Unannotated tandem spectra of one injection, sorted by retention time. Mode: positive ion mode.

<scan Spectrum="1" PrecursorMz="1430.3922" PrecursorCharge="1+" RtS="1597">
<x>327.0130 328.0715 341.0308 342.1103 343.0724 344.0123 355.1402 356.1269 357.0922 358.1074 359.1311 371.1779 416.2529 417.1818 429.1822 430.1074 431.1542 432.1344 433.1115 503.1042 504.1050 505.2118 506.1897 507.1777 1395.8931 1396.7883 1412.3422 1413.4718</x>
<intensity>10.5 7.5 27.1 13.5 18.6 15.3 74.3 45.2 54.3 26.0 10.9 15.3 13.1 17.3 55.3 65.8 100.0 39.3 30.5 22.3 28.9 32.8 29.8 21.9 7.4 7.9 15.1 6.9</intensity>
</scan>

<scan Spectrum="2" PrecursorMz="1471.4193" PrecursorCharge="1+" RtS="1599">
<x>340.9536 355.2996 742.5599 1136.9352 1178.3523 1181.5012 1229.2249 1235.3539 1258.9120 1387.1394 1393.4082 1411.1503 1411.7726 1422.3088 1434.9625 1436.0950 1469.7073</x>
<intensity>18.6 100.0 13.5 15.0 19.3 17.9 17.1 11.2 19.5 7.4 48.8 23.7 29.5 20.5 9.7 23.7 14.4</intensity>
</scan>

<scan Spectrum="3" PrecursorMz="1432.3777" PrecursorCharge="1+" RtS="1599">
<x>343.0458 357.1522 429.0155 430.1502 431.0707 432.1834 433.1205 505.1860 506.1431</x>
<intensity>42.2 100.0 50.3 80.0 94.2 73.8 42.3 44.8 52.8</intensity>
</scan>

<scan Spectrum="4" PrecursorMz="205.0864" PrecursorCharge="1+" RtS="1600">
<x>146.0645 205.0865</x>
<intensity>23.2 100.0</intensity>
</scan>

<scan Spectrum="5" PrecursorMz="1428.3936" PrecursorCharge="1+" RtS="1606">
<x>324.8846 326.0215 326.9808 328.0402 341.0599 341.9943 343.0388 355.0568 356.1468 357.0021 358.1174 359.1737 370.0623 429.0949 430.0763 431.1285 432.1068 433.0735 503.0693 504.1956 505.1201 506.1054 577.2379 726.0858 1371.7786 1390.8130 1409.8754 1411.0900</x>
<intensity>24.0 14.2 14.1 11.3 23.2 33.5 11.6 100.0 64.6 49.9 10.9 18.5 13.6 74.3 66.5 75.7 40.5 13.4 56.2 49.6 43.6 10.6 17.9 11.1 10.7 15.8 53.5 33.9</intensity>
</scan>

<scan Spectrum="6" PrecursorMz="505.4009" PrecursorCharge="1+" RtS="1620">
<x>221.1526 222.2752 253.0315 281.0462 282.1158 283.0970 284.1031 299.2539 301.2165 343.1552 361.1587 377.3830 387.0565 392.9400 417.1394 418.1115 420.1183 445.3107 446.2690 447.3471 461.3590 464.3891 469.2707 487.4525 488.4506 496.9233 497.5713 505.4056</x>
<intensity>8.7 8.6 19.5 45.6 24.7 62.9 8.4 6.1 15.6 10.2 6.2 5.5 7.6 11.0 53.9 8.2 8.1 23.2 8.3 21.3 7.0 5.9 9.2 27.2 25.3 74.7 21.0 100.0</intensity>
</scan>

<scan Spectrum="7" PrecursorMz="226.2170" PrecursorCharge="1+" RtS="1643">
<x>86.1030 100.1132 127.1563 141.0659 150.1820 166.0502 168.1767 184.1785 184.9722 208.2300 209.2103</x>
<intensity>100.0 97.0 6.8 50.4 22.1 79.8 26.2 12.2 3.4 27.6 12.5</intensity>
</scan>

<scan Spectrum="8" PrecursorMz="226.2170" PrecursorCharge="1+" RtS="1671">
<x>100.1055 123.0446 126.1207 127.0519 140.1765 141.1093 150.1113 154.1985 155.1828 166.0972 167.1594 168.2096 184.1104 209.1412 226.2189</x>
<intensity>38.9 6.4 1.5 2.0 3.3 23.6 7.1 1.6 1.9 29.5 24.7 8.7 3.0 3.4 100.0</intensity>
</scan>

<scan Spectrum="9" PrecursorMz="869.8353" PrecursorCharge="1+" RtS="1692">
<x>95.0857 97.1013 135.1168 209.2007 253.2521 527.0737 582.5515 584.5683 705.0475</x>
<intensity>5.8 4.0 3.5 3.8 4.0 3.8 100.0 37.3 3.1</intensity>
</scan>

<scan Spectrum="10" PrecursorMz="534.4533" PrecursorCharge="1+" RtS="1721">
<x>186.0667 239.0181 256.2437 306.1372 328.2275 343.2509 377.1058 379.1306 384.1931 385.2426 415.0616 446.3814 449.1150 453.1746 460.6584 463.8467 464.8014 474.2197 475.1959 476.2267 477.2166 491.1681 493.2125 499.2734 516.3816 517.3728 525.4052 528.8860</x>
<intensity>16.7 7.1 12.9 7.8 6.4 7.1 13.6 6.5 12.2 32.9 9.5 10.1 29.3 30.3 6.7 7.7 7.6 17.6 36.4 41.7 48.0 8.0 8.9 7.7 78.9 100.0 9.8 8.8</intensity>
</scan>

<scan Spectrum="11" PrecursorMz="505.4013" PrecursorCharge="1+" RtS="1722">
<x>252.9611 267.1749 281.1659 293.3331 319.3842 355.1467 356.0791 360.3413 387.1873 393.3430 417.3434 420.2469 421.0916 423.1448 429.0940 435.2283 445.3376 446.3058 447.2363 458.3639 460.8296 463.2421 464.2617 469.1325 470.3793 487.3465 488.3611 496.9933</x>
<intensity>6.7 4.6 7.8 5.7 4.5 6.9 6.1 6.6 7.3 4.4 9.6 8.7 12.2 5.6 4.8 4.3 22.2 14.1 37.4 4.9 5.2 7.4 14.1 6.7 4.8 46.0 41.2 100.0</intensity>
</scan>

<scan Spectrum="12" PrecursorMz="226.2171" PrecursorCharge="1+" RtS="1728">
<x>86.0887 100.1165 123.1459 141.1824 142.1446 150.0782 154.1135 165.2118 166.1425 167.1371 180.1416 184.2372 185.0579 208.1317 209.1729 209.7753</x>
<intensity>100.0 93.6 18.2 59.2 4.5 17.5 4.5 4.3 97.2 77.6 5.1 6.0 3.9 21.5 7.2 3.1</intensity>
</scan>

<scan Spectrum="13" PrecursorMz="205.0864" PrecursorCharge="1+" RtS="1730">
<x>147.0036 205.0863</x>
<intensity>35.5 100.0</intensity>
</scan>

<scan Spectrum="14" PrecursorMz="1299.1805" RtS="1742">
<x>429.2214 680.5689 779.4147 904.3463 963.0856 1091.7775 1148.9023 1166.8929 1205.2822 1208.6498 1213.6906 1214.2952 1217.3236 1231.2567 1239.0677 1241.1874 1251.8695 1253.0565 1255.1233 1256.4745 1257.2439 1262.9542 1268.2142 1269.2812 1280.0101 1281.0547 1281.9941 1283.0840</x>
<intensity>5.9 5.6 6.6 6.6 8.9 7.0 9.8 7.2 5.5 6.2 5.8 6.4 8.7 5.8 19.4 5.8 7.1 11.4 9.4 5.6 13.4 7.1 10.0 6.2 100.0 14.6 17.7 6.9</intensity>
</scan>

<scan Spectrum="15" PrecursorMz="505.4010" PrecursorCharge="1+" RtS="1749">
<x>269.1197 282.9768 309.1552 337.2959 343.2172 355.0558 367.3024 375.2434 393.0778 403.2773 411.3613 417.1602 420.2380 421.1305 431.4501 443.1996 444.3950 445.2392 446.1938 447.2563 448.0677 461.2377 463.3054 464.3457 469.3810 487.4841 488.3181 497.0124</x>
<intensity>5.4 7.8 5.6 5.5 8.5 8.3 11.0 7.4 8.2 6.3 5.7 17.6 10.8 9.1 5.6 8.6 12.2 28.5 14.2 37.8 12.3 8.7 6.6 6.6 8.2 46.4 35.3 100.0</intensity>
</scan>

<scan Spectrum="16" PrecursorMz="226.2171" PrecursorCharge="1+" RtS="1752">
<x>86.1126 100.1261 123.1352 126.1393 141.0880 150.1892 155.1044 165.1281 166.1369 167.1221 168.2064 180.0991 184.1270 185.0673 208.1489 209.2050</x>
<intensity>100.0 97.8 16.2 7.3 50.2 17.5 7.2 5.5 94.6 72.1 21.5 3.2 13.1 4.5 20.6 15.3</intensity>
</scan>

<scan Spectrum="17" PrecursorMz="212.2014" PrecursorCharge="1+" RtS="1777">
<x>58.0214 86.1033 100.1187 108.1266 123.0599 141.1225 152.1823 170.0822 194.1356 195.1917</x>
<intensity>9.0 100.0 49.6 5.8 16.1 42.8 31.0 7.4 11.9 12.0</intensity>
</scan>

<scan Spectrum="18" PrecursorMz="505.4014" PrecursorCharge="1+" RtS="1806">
<x>252.9624 268.9957 287.8778 323.2133 349.1707 354.9911 356.0809 360.1523 363.1053 379.0442 387.2858 417.2433 420.0939 421.0681 429.2166 431.2176 437.0550 445.2255 446.2055 447.3123 448.2712 459.1810 463.9597 469.1655 487.3000 488.3009 496.8417 497.5017</x>
<intensity>9.9 5.7 5.8 7.4 6.8 6.8 8.5 6.2 7.5 6.9 17.0 10.9 26.2 22.7 6.7 10.8 5.6 38.9 23.1 36.2 13.2 8.6 5.9 14.8 64.9 40.2 100.0 44.7</intensity>
</scan>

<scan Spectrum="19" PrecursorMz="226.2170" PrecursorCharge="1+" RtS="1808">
<x>72.0330 99.0984 100.1361 123.1038 140.1176 141.1073 142.1183 150.1445 155.1339 165.1900 166.0908 167.1820 169.1776 185.1012 208.1681 209.2287</x>
<intensity>13.9 3.9 88.4 18.3 8.3 47.3 3.7 13.1 6.4 6.1 100.0 64.3 8.4 3.3 20.0 8.7</intensity>
</scan>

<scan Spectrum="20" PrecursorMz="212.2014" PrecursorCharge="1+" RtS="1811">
<x>57.9816 86.1180 100.0982 141.1486 152.1419 153.2014 154.1749 166.1901 170.0702 194.1021</x>
<intensity>7.1 100.0 54.0 36.8 32.4 23.7 13.8 3.2 4.2 21.8</intensity>
</scan>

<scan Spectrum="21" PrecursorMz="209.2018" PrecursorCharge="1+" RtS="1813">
<x>69.0854 95.0844 123.1370 124.0598 135.0860 137.0289 138.1439 139.0854 149.0802 152.1045 153.1180 163.1068 166.1499 167.0723 181.1385 182.1712 191.0705 192.2093 206.1180 209.2011</x>
<intensity>1.9 1.3 1.3 12.1 1.7 2.5 3.5 23.4 39.1 21.4 8.6 1.5 4.9 20.3 2.1 37.2 41.5 15.6 1.8 100.0</intensity>
</scan>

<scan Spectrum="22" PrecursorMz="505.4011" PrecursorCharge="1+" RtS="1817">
<x>235.1858 253.2082 295.1671 317.1898 323.2176 362.2650 387.3087 389.1198 407.8800 417.2915 420.0443 421.0521 423.1548 427.3508 428.3540 431.4029 445.0405 446.1227 447.2380 448.0746 461.2148 462.1936 464.1034 470.1765 487.2752 488.2342 488.9406 497.0269</x>
<intensity>3.6 3.7 4.6 4.0 4.3 3.8 4.4 3.7 3.7 5.5 5.1 10.6 5.9 4.3 5.8 7.9 29.0 14.4 23.2 6.7 9.8 5.3 8.3 8.1 34.2 36.4 5.3 100.0</intensity>
</scan>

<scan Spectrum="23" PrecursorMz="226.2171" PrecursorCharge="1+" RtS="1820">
<x>86.1076 100.1272 123.1368 127.0965 136.1496 141.1202 155.1630 166.0670 167.1816 184.2051 208.1330 209.1924</x>
<intensity>68.2 71.9 13.0 3.8 3.5 44.0 3.4 100.0 52.9 7.8 13.5 9.5</intensity>
</scan>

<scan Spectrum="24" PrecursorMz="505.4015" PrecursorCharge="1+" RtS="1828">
<x>253.2133 281.1112 291.1585 297.7502 329.2057 332.9813 356.0729 385.2546 387.2490 389.0414 420.2690 421.0206 423.1954 429.4520 431.3518 445.1427 446.1045 447.2079 448.2740 460.9743 463.1834 464.1640 464.9857 470.3401 477.2703 487.2622 488.2120 497.0270</x>
<intensity>10.0 6.2 4.8 4.4 4.4 6.7 4.7 4.9 4.4 7.2 9.6 10.1 5.5 4.2 5.2 19.5 9.6 33.7 5.1 10.4 7.7 5.8 4.2 4.3 4.9 39.3 25.1 100.0</intensity>
</scan>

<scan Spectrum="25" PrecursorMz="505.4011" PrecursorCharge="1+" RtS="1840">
<x>253.0832 345.1054 362.1746 379.2023 387.1396 393.1743 398.9529 403.2847 406.3759 420.1550 420.9448 423.0474 428.2182 429.3952 431.2222 438.0927 445.2634 446.2370 447.0584 447.9999 459.3603 461.2748 463.5541 487.2877 488.3197 489.2307 496.9976 497.8302</x>
<intensity>6.2 4.1 4.9 5.1 6.0 4.2 5.7 4.6 4.6 9.9 11.7 4.9 4.9 9.3 7.3 3.8 29.8 8.4 33.0 7.3 6.6 6.7 6.9 36.9 36.2 4.4 100.0 11.5</intensity>
</scan>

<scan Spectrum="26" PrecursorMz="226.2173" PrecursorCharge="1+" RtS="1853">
<x>86.1152 100.1130 123.1088 136.1462 141.1264 155.1194 166.1166 167.1598 168.1979 169.1908 184.1718 208.2515 209.2466</x>
<intensity>81.0 86.0 12.0 3.1 44.9 6.4 100.0 56.7 21.0 8.3 5.9 15.6 10.9</intensity>
</scan>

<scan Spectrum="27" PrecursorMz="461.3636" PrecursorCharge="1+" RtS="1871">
<x>83.0941 85.1180 97.1270 99.0847 141.0939 149.0803 155.1226 167.0991 289.0765 303.0969 307.1529 321.1642 401.2402 403.2602 419.2318 443.3029 452.8235</x>
<intensity>9.2 40.9 3.5 44.8 75.1 9.4 62.0 3.1 100.0 89.5 35.4 27.2 8.4 13.6 3.1 7.6 7.0</intensity>
</scan>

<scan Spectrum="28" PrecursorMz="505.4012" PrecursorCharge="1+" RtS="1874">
<x>171.1793 267.1416 281.1808 283.0821 305.1949 332.2648 355.1755 363.2166 375.3833 387.1671 388.9998 417.3708 419.4152 420.1175 421.2025 423.2495 431.2533 445.1873 446.1933 447.3191 461.3160 462.1149 463.3431 487.2850 488.3668 497.0402 497.7686 499.3480</x>
<intensity>3.3 3.5 4.5 4.3 3.5 3.1 5.9 3.2 3.1 4.3 5.6 3.8 4.1 4.1 9.7 6.9 4.7 15.2 10.1 23.8 5.9 4.3 4.1 27.2 16.7 100.0 5.7 3.2</intensity>
</scan>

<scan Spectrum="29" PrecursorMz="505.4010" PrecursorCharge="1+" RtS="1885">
<x>279.2181 329.3171 343.1359 351.2522 355.9563 371.0210 388.9779 392.9935 403.0845 411.2618 417.3739 420.0950 421.1236 423.0264 431.3920 444.1717 445.1057 446.4202 447.1735 448.1278 461.0592 464.1848 469.5289 470.3106 487.4832 488.4363 497.1223 499.1553</x>
<intensity>4.1 7.9 4.4 4.6 6.0 4.8 4.6 5.3 5.8 4.1 4.9 8.6 14.0 7.5 6.3 4.8 28.8 16.6 38.1 10.1 5.1 6.1 10.2 8.7 47.7 31.5 100.0 5.1</intensity>
</scan>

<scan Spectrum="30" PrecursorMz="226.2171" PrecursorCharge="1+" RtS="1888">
<x>72.0422 100.1236 126.1093 141.1406 150.1420 155.1816 165.1036 166.0797 167.1627 168.1551 169.1621 184.1357 208.2595 209.1605</x>
<intensity>8.2 71.9 3.4 39.7 15.1 4.7 5.7 100.0 54.7 16.3 6.4 7.9 17.0 11.2</intensity>
</scan>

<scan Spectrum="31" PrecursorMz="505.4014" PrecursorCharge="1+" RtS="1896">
<x>253.1154 271.2575 331.2028 355.2997 387.1396 403.1471 413.3602 417.2299 419.9839 420.9493 423.1640 431.3030 433.1359 437.1992 445.0977 446.1443 447.1794 452.4355 458.8188 461.2660 463.4388 464.2374 469.3864 470.3866 487.2451 488.3492 496.8392 497.4586</x>
<intensity>8.7 5.4 7.6 6.7 9.1 7.0 5.7 12.0 10.6 11.2 11.1 10.3 5.8 9.2 27.4 20.3 26.0 5.9 6.2 8.4 6.1 8.5 9.3 5.8 39.3 34.7 100.0 56.7</intensity>
</scan>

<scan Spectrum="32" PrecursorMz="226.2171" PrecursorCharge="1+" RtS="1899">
<x>86.1125 123.1399 141.1505 150.0914 155.1315 166.1327 167.2009 168.1660 180.2218 208.1785 209.2200</x>
<intensity>64.4 14.6 43.9 12.9 3.4 100.0 52.3 13.5 3.3 18.1 6.2</intensity>
</scan>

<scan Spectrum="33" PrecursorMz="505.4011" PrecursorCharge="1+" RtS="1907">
<x>252.9003 355.0963 355.8580 360.9449 362.2069 371.0670 387.2618 389.2404 391.3001 403.2694 420.2333 420.9762 423.0974 431.2126 433.2701 441.9642 445.1953 446.3078 447.2542 448.1862 449.4063 461.4134 468.9160 469.7843 475.5227 487.3334 488.2915 496.9719</x>
<intensity>4.1 5.3 3.3 3.3 3.4 5.9 5.6 4.7 3.6 4.9 6.3 7.1 6.2 3.4 3.2 3.5 20.9 3.3 10.1 7.2 3.2 3.5 3.6 5.9 3.4 34.5 24.3 100.0</intensity>
</scan>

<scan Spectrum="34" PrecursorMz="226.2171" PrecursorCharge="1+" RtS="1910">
<x>86.1192 100.1074 123.1588 140.1825 141.0902 150.1617 166.1167 167.1765 168.1877 184.1192 185.0899 208.1624 209.2496</x>
<intensity>65.8 77.3 14.2 3.3 36.7 12.0 100.0 47.4 17.6 6.3 3.7 21.6 9.8</intensity>
</scan>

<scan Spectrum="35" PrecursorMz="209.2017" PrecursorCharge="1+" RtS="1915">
<x>124.1004 139.0856 149.0089 152.1253 153.1637 163.1514 165.1939 166.1637 166.9938 167.8893 181.2206 182.2021 191.1178 192.2470 209.2006</x>
<intensity>11.3 25.2 40.7 29.3 4.9 1.8 2.6 6.0 27.7 1.8 3.6 46.8 41.6 16.5 100.0</intensity>
</scan>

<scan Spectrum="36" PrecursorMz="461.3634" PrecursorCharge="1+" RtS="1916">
<x>83.0976 85.0799 99.0893 141.0661 149.0147 155.1038 289.0797 303.1075 307.1681 321.2394 375.9630 401.2364 403.1540 443.1742 444.2421 452.8301 461.3658</x>
<intensity>9.8 39.6 40.5 75.9 7.6 69.0 100.0 85.5 35.9 24.3 3.2 6.8 10.3 8.6 3.1 5.6 33.7</intensity>
</scan>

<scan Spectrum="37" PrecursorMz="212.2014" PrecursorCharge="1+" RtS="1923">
<x>58.0462 72.1049 86.1053 100.0665 127.1026 136.1732 141.0757 152.0862 153.1846 154.1985 155.1678 169.1375 170.1842 194.2073 195.1629 212.1994</x>
<intensity>4.7 45.1 82.3 39.3 6.1 3.3 30.8 35.3 26.0 13.0 3.3 3.3 3.3 9.7 11.5 100.0</intensity>
</scan>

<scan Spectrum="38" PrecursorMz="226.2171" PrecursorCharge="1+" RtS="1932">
<x>72.0521 100.1245 123.1316 140.1870 141.0955 166.1481 167.1547 168.1990 184.1801 185.0178 208.1472 209.2152</x>
<intensity>7.7 64.0 9.0 4.3 36.8 100.0 44.2 9.5 8.9 3.8 15.0 7.8</intensity>
</scan>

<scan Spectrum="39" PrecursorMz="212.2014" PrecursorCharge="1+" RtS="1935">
<x>72.0893 86.0766 100.1252 126.1133 127.1464 140.1831 152.1119 153.1222 154.1067 166.1176 169.2021 170.1691 194.2265 195.2151</x>
<intensity>50.6 100.0 46.5 6.2 4.4 4.3 34.3 15.5 10.0 7.5 6.6 9.4 19.3 11.0</intensity>
</scan>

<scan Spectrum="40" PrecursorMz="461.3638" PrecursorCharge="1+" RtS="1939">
<x>85.0352 99.0636 113.0634 141.0823 148.9957 155.1288 289.0855 289.7491 303.2552 307.1481 321.1852 401.1004 403.1287 443.2256 452.8967</x>
<intensity>34.7 41.6 6.7 73.2 8.1 61.8 100.0 3.1 78.7 34.7 29.2 8.3 10.2 9.6 4.2</intensity>
</scan>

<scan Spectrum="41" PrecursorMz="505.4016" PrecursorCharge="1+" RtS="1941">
<x>173.0582 253.0827 285.2057 287.0671 299.0705 305.1631 329.3724 378.3924 387.2799 389.0748 393.0171 417.4710 419.9311 421.2207 423.3803 428.4034 445.1662 446.2122 447.1758 448.0445 462.3741 463.2487 464.1960 487.3589 488.3760 496.9619 498.1209 505.3942</x>
<intensity>2.1 2.5 3.0 3.2 2.4 2.1 3.4 2.6 4.6 5.2 2.2 4.8 7.5 3.8 5.0 3.3 8.5 12.0 13.3 4.4 2.7 2.4 4.6 18.3 17.8 66.9 2.2 100.0</intensity>
</scan>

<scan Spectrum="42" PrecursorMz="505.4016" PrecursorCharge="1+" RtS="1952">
<x>227.1432 305.0238 355.2135 361.3299 373.2035 375.2255 387.1548 389.1743 392.9342 417.3127 419.3903 420.1293 421.0111 437.1639 442.7913 445.1723 446.2572 447.2415 448.1440 459.1416 463.1987 467.0079 469.3474 486.8427 487.5756 488.3584 496.8785 497.4938</x>
<intensity>12.3 7.7 12.9 9.5 10.6 9.2 14.6 13.6 9.8 13.4 9.7 13.2 22.2 9.2 7.8 62.4 29.5 49.5 17.1 8.2 13.8 8.9 14.7 11.2 61.0 32.2 100.0 62.5</intensity>
</scan>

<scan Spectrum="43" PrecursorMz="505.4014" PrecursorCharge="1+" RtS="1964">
<x>337.1471 355.2070 355.9540 371.2755 375.3763 387.2845 390.0626 393.4388 420.8852 428.2988 431.2756 445.2133 446.1812 447.1519 448.1676 455.4207 460.4285 461.0748 463.3565 464.3689 469.2581 470.2516 487.3371 488.2422 497.0858</x>
<intensity>3.6 3.7 3.4 5.0 3.7 4.0 3.3 3.0 20.6 3.3 3.6 20.6 4.8 23.6 7.9 3.6 3.1 5.8 4.9 3.4 3.7 5.9 27.0 27.1 100.0</intensity>
</scan>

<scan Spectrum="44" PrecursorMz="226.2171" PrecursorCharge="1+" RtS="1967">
<x>86.0809 100.1182 123.0644 140.1358 141.1166 150.1635 166.1137 167.1719 168.1800 169.2104 184.2122 185.1235 208.0839 209.1561 226.2190</x>
<intensity>38.8 44.1 8.4 2.5 19.9 7.7 62.1 32.8 9.4 3.8 2.0 2.0 10.1 4.9 100.0</intensity>
</scan>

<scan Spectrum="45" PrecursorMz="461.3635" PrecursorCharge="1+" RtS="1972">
<x>85.0651 99.0359 113.0773 141.0849 149.0049 155.1350 167.0424 289.0655 303.0926 307.1367 321.2629 379.0042 387.1327 401.2167 403.1086 443.1888 444.2411 452.8646</x>
<intensity>37.7 41.8 7.3 81.0 9.6 69.6 3.8 100.0 89.0 42.2 23.8 3.4 3.5 9.1 13.5 9.7 4.6 3.9</intensity>
</scan>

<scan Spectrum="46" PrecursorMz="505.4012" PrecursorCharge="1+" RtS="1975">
<x>253.0548 343.0971 347.0987 355.1972 357.2392 371.0312 387.2387 405.4452 409.3133 417.3938 418.3876 419.9527 421.0484 423.1337 442.2906 445.1964 446.1828 447.1162 448.1253 461.2566 462.1712 464.1927 469.5703 487.4053 488.3541 496.9181 497.5354 505.4054</x>
<intensity>3.4 4.5 3.9 2.9 2.5 3.8 4.4 3.6 2.5 3.4 2.5 6.6 15.3 6.9 2.5 13.8 6.4 21.7 4.1 5.6 3.3 4.1 5.2 19.7 15.6 36.7 10.5 100.0</intensity>
</scan>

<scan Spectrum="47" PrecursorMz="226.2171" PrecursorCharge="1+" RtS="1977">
<x>86.0840 100.1284 123.1082 140.1407 141.1732 150.1382 166.1165 167.1357 184.2157 208.1298 209.2309</x>
<intensity>58.3 70.1 11.3 4.7 39.4 9.7 100.0 46.6 5.6 15.1 7.1</intensity>
</scan>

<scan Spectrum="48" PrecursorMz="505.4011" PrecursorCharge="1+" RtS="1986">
<x>253.1440 254.2144 307.2003 319.1580 335.9036 356.3235 357.3082 369.3156 375.1892 387.1657 387.9257 388.9937 404.8304 419.9587 420.9905 428.0141 429.3093 431.3330 445.0623 445.7521 447.1497 448.3760 469.1483 487.4129 488.3345 489.0083 497.0767 499.1374</x>
<intensity>3.4 3.0 3.4 5.9 3.2 4.9 3.5 3.1 4.0 11.8 3.9 3.1 3.9 7.9 17.3 6.4 4.1 3.9 15.5 6.9 29.2 3.0 8.7 28.7 24.3 3.2 100.0 4.7</intensity>
</scan>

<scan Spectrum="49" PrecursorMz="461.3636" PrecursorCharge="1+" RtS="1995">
<x>85.1048 99.0922 113.1223 141.0909 149.0239 155.0726 167.0946 289.0787 303.0755 307.1587 321.1773 376.0718 401.1155 402.0851 403.1105 443.2234 444.2346 452.6874</x>
<intensity>37.0 38.5 5.6 78.4 8.5 64.0 3.0 100.0 89.4 38.8 30.3 3.5 9.5 3.2 12.6 11.3 4.4 3.3</intensity>
</scan>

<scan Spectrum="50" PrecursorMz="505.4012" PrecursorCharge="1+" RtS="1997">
<x>253.0399 341.2758 349.3585 355.0824 363.0945 365.2797 387.2066 405.0589 417.3481 418.2217 420.0732 421.0692 424.1436 428.4583 431.2467 445.1521 446.2415 447.2018 448.2310 459.5061 461.1648 462.1854 469.3297 470.2894 487.3795 488.4457 496.8864 497.5106</x>
<intensity>8.7 10.2 7.0 6.4 7.4 6.3 7.1 6.2 7.4 6.4 9.7 21.4 6.3 7.1 9.2 32.7 14.4 41.9 8.6 6.6 9.1 6.6 6.8 8.4 82.3 48.6 100.0 49.0</intensity>
</scan>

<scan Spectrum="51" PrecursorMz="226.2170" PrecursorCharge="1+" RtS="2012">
<x>86.0936 100.1105 123.1279 127.1634 141.0976 150.1012 164.9730 166.0732 167.1277 168.2072 208.1182 209.1705</x>
<intensity>52.8 63.9 14.2 3.1 35.8 10.4 3.3 100.0 55.0 11.0 23.4 8.0</intensity>
</scan>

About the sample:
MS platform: LTQ Velos ETD
Preparation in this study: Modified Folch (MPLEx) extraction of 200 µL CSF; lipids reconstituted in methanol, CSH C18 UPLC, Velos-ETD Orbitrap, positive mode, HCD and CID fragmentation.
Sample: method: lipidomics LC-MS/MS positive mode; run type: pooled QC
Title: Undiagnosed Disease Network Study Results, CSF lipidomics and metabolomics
